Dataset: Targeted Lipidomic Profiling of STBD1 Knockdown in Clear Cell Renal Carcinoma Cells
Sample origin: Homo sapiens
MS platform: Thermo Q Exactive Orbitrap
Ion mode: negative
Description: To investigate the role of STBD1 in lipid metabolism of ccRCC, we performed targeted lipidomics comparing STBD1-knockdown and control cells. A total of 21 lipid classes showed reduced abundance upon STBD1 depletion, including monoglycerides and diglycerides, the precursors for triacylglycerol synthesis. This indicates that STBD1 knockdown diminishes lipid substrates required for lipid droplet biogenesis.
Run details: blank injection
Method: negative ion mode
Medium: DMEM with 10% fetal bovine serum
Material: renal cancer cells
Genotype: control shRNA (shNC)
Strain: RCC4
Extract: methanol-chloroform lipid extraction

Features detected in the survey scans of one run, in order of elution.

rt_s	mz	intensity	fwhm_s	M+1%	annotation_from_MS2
599	698.5034	5.0e5	6	55
599	652.5139	3.5e5	6	42
599	762.5669	3.4e5	15	44	C41H81NO9P-
599	618.4471	2.7e5	6	31
599	623.5371	1.3e5	6	-
599	538.5207	1.2e5	6	39
604	774.5448	3.6e6	8	52	C45H77NO7P-
604	842.5321	6.6e5	8	53
604	788.5819	6.3e5	13	41
604	856.6078	5.3e5	13	50	PC 38:3, C46H86NO8P [M+HCOO]-
604	910.5195	2.7e5	10	55
604	766.7080	2.5e5	10	57
604	776.7366	2.2e5	10	57
604	793.7268	1.5e5	10	55
604	978.5068	1.5e5	10	50
604	890.7141	1.5e5	8	59
605	818.5928	1.0e6	13	51
605	724.5292	3.1e5	10	44
605	886.5802	1.9e5	13	54
607	774.6088	5.4e5	8	49	C43H84NO10-
607	882.6235	1.2e5	13	50	PC 40:4, C48H88NO8P [M+HCOO]-
609	844.6079	4.9e5	12	49	PC 37:2, C45H86NO8P [M+HCOO]-
609	814.5970	1.4e5	21	52	C44H84NO7P [M+HCOO]-
609	1466.9099	1.4e5	8	89
610	764.5817	1.2e6	13	48
610	891.5972	4.5e5	8	54
610	596.5267	3.8e5	8	39
610	586.4977	2.3e5	7	38
610	832.5683	2.2e5	13	52
612	584.5264	2.5e5	7	33
612	574.4977	1.3e5	7	-
614	844.5476	2.7e5	10	46
614	912.5355	1.3e5	10	56
617	790.5973	2.3e6	16	47
617	858.5842	4.0e5	15	53
617	674.5134	2.0e5	10	54	C37H73NO7P-
617	926.5718	2.0e5	13	52
617	802.5768	1.2e5	10	64	C47H82NO7P [M-H]-
619	768.5552	9.6e5	10	45	C43H80NO8P [M-H]-
620	816.6131	4.6e5	23	48	C44H86NO7P [M+HCOO]-
620	836.5428	1.5e5	8	54
622	700.5291	6.9e6	8	44
622	768.5166	1.2e6	8	47
622	730.5399	8.3e5	10	50
622	836.5037	4.8e5	8	44
622	904.4910	2.1e5	12	49
622	840.6130	1.7e5	16	62	C46H86NO7P [M+HCOO]-
622	758.4878	1.6e5	12	41
622	798.5289	1.4e5	8	51
622	972.4765	1.3e5	10	45
623	750.5447	5.0e6	8	49
623	818.5328	7.4e5	8	60
623	886.5196	3.0e5	10	59
623	756.5553	2.7e5	11	45
623	1121.8874	1.8e5	8	66
625	776.5604	2.0e6	8	49	C45H79NO7P-
625	844.5476	3.1e5	8	58
625	473.2829	1.6e5	13	26
625	954.5070	1.5e5	10	52
627	726.5449	1.5e6	10	46	C41H77NO7P-
627	794.5326	2.4e5	10	51
627	912.5355	1.5e5	10	56
627	917.6131	1.3e5	8	57	PI 40:2, C49H91O13P [M-H]-
627	676.5286	1.2e5	8	57
627	862.5193	1.2e5	10	40
630	908.6394	1.2e5	13	66	PC 42:5, C50H90NO8P [M+HCOO]-
633	702.5442	1.0e6	11	42	C39H77NO7P-
633	770.5320	2.1e5	10	56
633	942.5671	1.4e5	8	44
635	806.5924	1.4e6	11	50
635	728.5590	2.9e5	11	40
635	874.5795	2.8e5	10	46
635	820.5481	1.7e5	8	55
635	598.5422	1.3e5	7	33
636	752.5602	9.9e5	10	51
636	816.5763	2.1e5	15	51	PS 38:1, C44H84NO10P [M-H]-
638	778.5755	5.6e5	10	50
638	794.5713	2.5e5	8	45	C45H82NO8P [M-H]-
640	855.6602	1.5e5	13	58	SM 42:3;O2, C47H91N2O6P [M+HCOO]-
641	832.6081	9.0e6	11	51
641	900.5954	1.6e6	13	56
641	858.6234	1.5e6	13	55	PC 38:2, C46H88NO8P [M+HCOO]-
641	968.5825	6.7e5	13	51
641	768.5552	3.8e5	8	46	C43H80NO8P [M-H]-
641	1036.5699	3.2e5	14	51
641	822.5797	3.0e5	13	55
641	926.6113	2.7e5	16	52
641	890.5668	2.1e5	14	50
641	958.5539	1.5e5	14	58
643	1104.5573	1.5e5	14	54
643	994.5988	1.2e5	13	59
646	610.5420	1.7e6	6	42	C37H72NO5-
646	600.5134	9.1e5	6	44
646	820.5868	2.7e5	8	57	PE 42:5, C47H84NO8P [M-H]-
646	627.5322	2.5e5	6	42
646	802.5747	1.4e5	10	53
649	718.5398	4.9e5	8	44
651	826.6421	2.0e5	8	61
653	1466.9105	8.2e5	7	81
653	800.6265	6.7e5	7	49	C45H86NO10-
653	817.6167	1.7e5	8	45
653	792.5976	1.4e5	7	34
654	752.5603	6.5e5	11	48	C43H80NO7P [M-H]-
656	744.5556	1.5e7	8	48
656	812.5431	2.4e6	10	45
656	770.5711	1.1e6	10	50
656	880.5306	9.9e5	10	52
656	948.5175	4.7e5	10	46
656	802.5144	3.8e5	10	50
656	714.5451	3.5e5	10	41	C40H78NO7P [M-H]-
656	870.5019	1.9e5	12	47
656	1016.5050	1.9e5	12	55
656	838.5586	1.8e5	12	55
656	1490.1166	1.6e5	7	98
656	829.5336	1.6e5	10	45
656	1512.0989	1.4e5	8	100
656	938.4893	1.3e5	10	42
656	874.5137	1.2e5	10	61
659	1263.8309	6.5e5	8	72
659	852.6579	3.9e5	8	60	C49H90NO10-
659	842.6286	2.4e5	10	64
659	1331.8185	1.6e5	7	66
666	676.5568	4.2e5	6	39
670	612.5581	4.7e5	7	46
670	602.5296	4.0e5	7	40
670	629.5485	1.7e5	7	41
672	1178.7794	6.0e5	7	68
672	1246.7664	1.7e5	7	77
672	778.5757	1.5e5	21	49	C45H81NO7P-
672	1168.7505	1.4e5	7	72
674	752.5611	2.2e5	8	-	C43H80NO7P [M-H]-
675	1152.7641	1.8e5	7	62
675	816.6135	1.5e5	18	47	C44H86NO7P [M+HCOO]-
675	828.6583	1.5e5	7	46
677	802.6428	2.8e5	7	45
679	804.5930	6.0e5	8	53	C47H83NO7P-
679	872.5800	1.2e5	8	58
684	840.6580	2.6e5	7	51	C48H90NO10-
684	830.6299	1.2e5	8	47
684	860.6005	1.2e5	16	49
685	792.6136	4.9e5	21	50
685	872.6841	1.4e5	7	54
687	702.5451	2.8e5	10	41	C39H78NO7P [M-H]-
687	886.6164	1.4e5	18	49
687	758.5713	1.4e5	11	39
689	818.6290	6.3e5	16	49
689	754.5764	1.6e5	21	52	C43H82NO7P [M-H]-
689	1152.7008	1.3e5	8	66
689	970.7199	1.3e5	8	65
690	728.5607	3.6e6	11	48	C41H79NO7P-
690	1016.7260	1.4e6	8	61
690	796.5486	7.5e5	11	48
690	1084.7130	4.0e5	8	60
690	1006.6970	2.8e5	8	65
690	932.5229	2.2e5	11	50
690	806.6089	1.8e5	8	51
690	1000.5093	1.2e5	11	44
692	864.5355	3.7e5	11	43
692	980.6816	1.3e5	8	-
694	990.7103	5.3e5	8	60	C53H100NO15-
694	1058.6977	1.7e5	8	63
697	657.5128	4.0e5	8	41
697	704.5606	2.8e5	10	42
697	1180.7943	1.4e5	8	68	C61H114NO20-
698	857.6763	9.0e5	11	55	SM 42:2;O2, C47H93N2O6P [M+HCOO]-
698	925.6637	2.2e5	11	56
700	844.6086	2.4e5	15	58	PS 40:1, C46H88NO10P [M-H]-
702	730.5763	8.8e5	10	46	C41H81NO7P-
702	831.6610	2.7e5	13	50
702	798.5640	2.1e5	10	45
702	683.5285	2.1e5	8	40
703	834.6233	1.3e5	15	58	PC 36:0, C44H88NO8P [M+HCOO]-
706	860.6394	2.7e5	19	51	PC 38:1, C46H90NO8P [M+HCOO]-
713	1018.7419	4.1e5	6	61
713	886.6553	1.6e5	16	-	PC 40:2, C48H92NO8P [M+HCOO]-
713	1086.7293	1.4e5	6	57
715	638.5734	5.1e5	8	41
715	628.5446	3.3e5	8	55
715	664.5893	3.0e5	8	45	C41H78NO5-
715	655.5637	2.2e5	8	49
715	992.7257	2.0e5	8	67
716	854.6733	7.7e6	6	56	C49H92NO10-
716	844.6444	3.0e6	8	61
716	922.6608	1.4e6	6	57
716	871.6635	9.6e5	6	55
716	968.6504	5.0e5	6	70
716	990.6479	3.6e5	6	54
716	808.6673	2.5e5	6	48
716	890.5922	2.3e5	6	58
716	912.6318	2.0e5	8	49
716	888.5922	1.7e5	8	69
716	752.5507	1.5e5	6	-
719	828.6579	4.5e6	7	51
719	818.6290	1.9e6	7	50
719	896.6451	8.8e5	7	47
719	798.6031	3.9e5	15	49	PE 40:2, C45H86NO8P [M-H]-
719	942.6349	3.2e5	7	73
719	964.6326	2.3e5	7	46
719	886.6156	1.5e5	7	40
719	862.5784	1.4e5	7	-
719	864.5768	1.2e5	7	66
721	690.6050	8.2e5	6	49	C43H80NO5-
721	680.5760	6.9e5	8	51
721	772.5869	5.4e5	13	43	PE 38:1, C43H84NO8P [M-H]-
721	707.5951	3.3e5	6	41
721	804.5814	2.2e5	10	69
724	859.6920	3.1e5	11	51	SM 42:1;O2, C47H95N2O6P [M+HCOO]-
724	664.5897	2.8e5	7	-	C41H78NO5-
724	654.5607	2.7e5	7	-
739	856.6892	2.0e6	7	54	C49H94NO10-
739	846.6601	1.0e6	7	60
739	1180.7948	7.1e5	7	68
739	924.6767	4.4e5	7	59
739	873.6793	3.0e5	7	54
739	1248.7820	2.5e5	7	55
739	640.5893	1.9e5	7	39	C39H78NO5-
739	970.6661	1.8e5	7	56
739	630.5605	1.4e5	7	40
739	1170.7666	1.3e5	7	74
742	830.6740	1.3e6	8	52	C47H92NO10-
742	820.6452	6.6e5	8	54
742	898.6613	2.7e5	8	63
746	678.6053	2.1e5	6	48
746	668.5767	2.0e5	6	53
747	868.6898	1.6e5	6	54
752	842.6740	6.6e5	7	52
752	832.6453	3.6e5	7	48
752	874.7004	2.0e5	7	53
752	910.6618	1.3e5	8	62
754	756.5923	2.9e5	13	45
755	1154.7169	2.1e5	8	75
757	1018.7421	1.9e6	8	62	C55H104NO15-
757	1086.7292	6.2e5	8	64
757	1008.7132	4.7e5	8	55
757	972.7361	1.6e5	8	81
763	685.5443	3.4e5	8	43
763	872.6399	1.8e5	16	53	PS 42:1, C48H92NO10P [M-H]-
763	758.6076	1.2e5	13	51
768	860.6960	2.8e5	15	-
770	927.6797	1.4e5	15	48
773	844.6893	1.5e5	7	53
777	682.5916	4.4e6	8	48
777	709.6107	1.7e6	8	41
777	806.5980	1.0e6	8	65
777	726.5413	4.9e5	8	43
777	1020.7568	4.1e5	8	51	C55H106NO15-
777	872.6764	2.0e5	8	-
777	1088.7447	1.4e5	6	53
778	692.6203	5.7e6	8	50	C43H82NO5-
778	882.7049	4.4e5	8	52	C51H96NO10-
778	760.6079	3.0e5	10	54
781	666.6047	3.0e6	6	44	C41H80NO5-
781	656.5759	1.6e6	6	45
781	780.5821	5.7e5	6	62
781	452.9233	4.1e5	23	-
781	520.9108	3.1e5	137	9
781	826.6336	3.1e5	10	60	PE 42:2, C47H90NO8P [M-H]-
781	378.9186	2.5e5	11	-
781	734.5922	2.3e5	6	51
781	700.5257	1.9e5	8	49
781	242.9434	1.7e5	11	-
781	514.8936	1.6e5	21	-
781	1060.6489	1.5e5	8	48
783	856.6888	1.6e7	8	53	C49H94NO10-
783	846.6599	5.2e6	8	52
783	924.6762	3.1e6	8	61
783	873.6791	1.7e6	8	51
783	970.6658	9.4e5	6	67
783	992.6634	7.7e5	8	58
783	316.9481	5.8e5	11	-
783	810.6831	4.5e5	8	53
783	914.6473	4.5e5	6	52
783	384.9357	4.4e5	13	8
783	293.1762	3.4e5	13	22	C17H25O4-
783	892.6083	3.2e5	8	53
783	588.8983	2.8e5	18	-
783	890.6090	2.7e5	10	53
783	446.9063	2.0e5	13	-
783	895.6986	1.6e5	6	-
783	982.6335	1.6e5	6	70
783	310.9313	1.3e5	15	-
783	955.6072	1.2e5	6	57
785	800.6185	6.0e5	10	50	PE 40:1, C45H88NO8P [M-H]-
785	728.6414	1.3e5	5	-	C43H86NO7-
790	692.6207	1.1e6	6	46	C43H82NO5-
790	682.5919	1.0e6	6	-
790	806.5983	2.7e5	6	-
799	694.6365	1.2e6	8	46	C43H84NO5-
799	684.6078	9.1e5	8	58
799	711.6269	3.9e5	8	49
799	728.5579	1.4e5	8	46
801	808.6144	3.2e5	8	57
803	668.6208	7.0e5	8	46	C41H82NO5-
803	658.5920	6.0e5	8	41
803	875.6951	3.6e5	8	51
803	782.5983	2.1e5	8	56
804	858.7050	2.5e6	7	53
804	848.6761	1.3e6	7	51
804	926.6925	5.8e5	7	51
804	972.6820	1.9e5	7	66
804	994.6794	1.6e5	8	47
804	894.6239	1.2e5	8	51
807	706.6368	1.3e5	8	47
812	680.6209	4.4e5	7	43
812	670.5923	4.0e5	7	43
812	870.7053	2.3e5	7	56
812	697.6114	1.7e5	8	42
824	713.5763	1.2e5	8	47
837	710.6233	3.5e5	7	-
837	720.6524	3.2e5	8	46	C45H86NO5-
837	737.6426	1.4e5	7	-
840	874.6915	2.4e5	8	60
842	694.6358	1.0e7	8	48	C43H84NO5-
842	684.6070	6.6e6	8	43
842	711.6263	2.2e6	8	46
842	808.6136	1.3e6	8	69
842	828.6497	1.0e6	8	45
842	730.5549	7.8e5	8	45
842	728.5568	6.9e5	8	55
842	884.7201	5.5e5	8	54	C51H98NO10-
842	762.6234	3.3e5	6	52
842	896.6366	2.7e5	8	46
842	648.6300	2.2e5	6	44
842	783.5240	1.8e5	8	42
842	952.7068	1.4e5	6	-
842	964.6244	1.3e5	8	71
842	793.5523	1.2e5	8	-
863	696.6519	1.5e6	6	44	C43H86NO5-
863	686.6231	1.3e6	6	45
863	713.6423	5.0e5	6	47
863	810.6296	3.4e5	6	62
863	730.5730	2.2e5	6	43
871	708.6524	1.5e5	7	56
871	698.6236	1.4e5	8	43
888	799.7535	1.5e5	7	43
894	856.6810	1.2e5	8	58	PE 44:1, C49H96NO8P [M-H]-
894	739.6582	1.2e5	6	49
896	712.6388	3.1e5	8	50
896	722.6676	3.1e5	8	54
909	714.6546	1.3e5	7	-
909	724.6833	1.2e5	7	45
931	1425.9810	1.9e5	10	81
936	1451.9963	1.7e5	13	86
949	1427.9965	3.3e5	11	97
949	1449.9784	1.5e5	9	74
950	1454.0122	3.9e5	9	80
950	1475.9938	1.4e5	8	88
965	1456.0273	2.4e5	10	91
965	1403.9959	1.9e5	8	83
965	1430.0117	1.4e5	11	90
976	293.1762	4.8e5	281	21	C17H25O4-
988	578.8696	1.3e5	296	-
1009	248.9607	4.2e5	11	5
1021	311.2021	2.2e5	287	-
1055	325.2176	1.7e5	283	-	C22H29O2-
1092	265.1482	1.2e5	231	-
1121	494.1062	1.3e5	164	-
1126	492.1093	1.6e5	159	-
1178	205.8393	1.5e5	135	-
1214	500.8532	1.3e5	218	-
1215	207.8364	1.5e5	143	-
1215	296.8905	1.2e5	218	-
1217	229.9204	1.2e5	115	-
1220	238.9315	1.4e5	300	-
1224	248.9733	1.1e7	30	-
1224	231.9315	1.7e5	156	-
1225	306.9194	2.5e5	262	-
1225	374.9068	2.2e5	101	-
1225	568.8405	1.4e5	97	12
1225	636.8281	1.4e5	35	-
1227	510.8818	3.6e5	16	7
1227	442.8944	2.7e5	68	8
1228	249.9775	5.8e5	32	6
1228	578.8694	3.6e5	16	10
1228	646.8570	2.5e5	16	-
1228	235.9260	2.5e5	21	12
1228	714.8446	2.2e5	14	-
1228	439.8888	1.3e5	16	-
1230	833.7951	1.1e6	6	53
1230	823.7664	4.4e5	6	-
1230	850.7850	4.3e5	6	51
1230	947.7730	3.9e5	5	68
1230	782.8319	2.1e5	14	15
1230	604.8725	1.9e5	14	-
1230	825.7659	1.8e5	6	-
1230	536.8847	1.4e5	14	-
1230	740.8474	1.4e5	13	-
1230	206.9724	1.2e5	14	-
1230	808.8353	1.2e5	14	31
1231	588.8983	1.3e6	14	9
1231	452.9233	1.1e6	16	9
1231	316.9482	1.0e6	16	6
1231	384.9357	9.6e5	16	8
1231	860.8484	5.1e5	13	16
1231	1064.8111	1.6e5	11	26
1231	672.8596	1.5e5	16	-
1233	520.9106	1.3e6	14	10
1233	656.8857	9.5e5	14	13
1233	724.8732	8.2e5	14	12
1233	248.9610	7.1e5	16	5
1233	792.8608	7.1e5	13	16
1233	928.8363	3.4e5	13	17
1233	850.8198	1.5e5	13	-
1233	650.8689	1.3e5	14	25
1233	918.8074	1.2e5	13	26
1235	996.8233	2.1e5	13	23
1238	662.8431	1.8e5	10	12
1238	594.8554	1.6e5	11	-
1238	798.8170	1.6e5	11	-
1238	866.8041	1.5e5	11	21
1238	934.7913	1.3e5	13	23
1239	730.8299	1.5e5	11	-
1239	526.8672	1.3e5	11	-
1239	458.8794	1.2e5	11	9
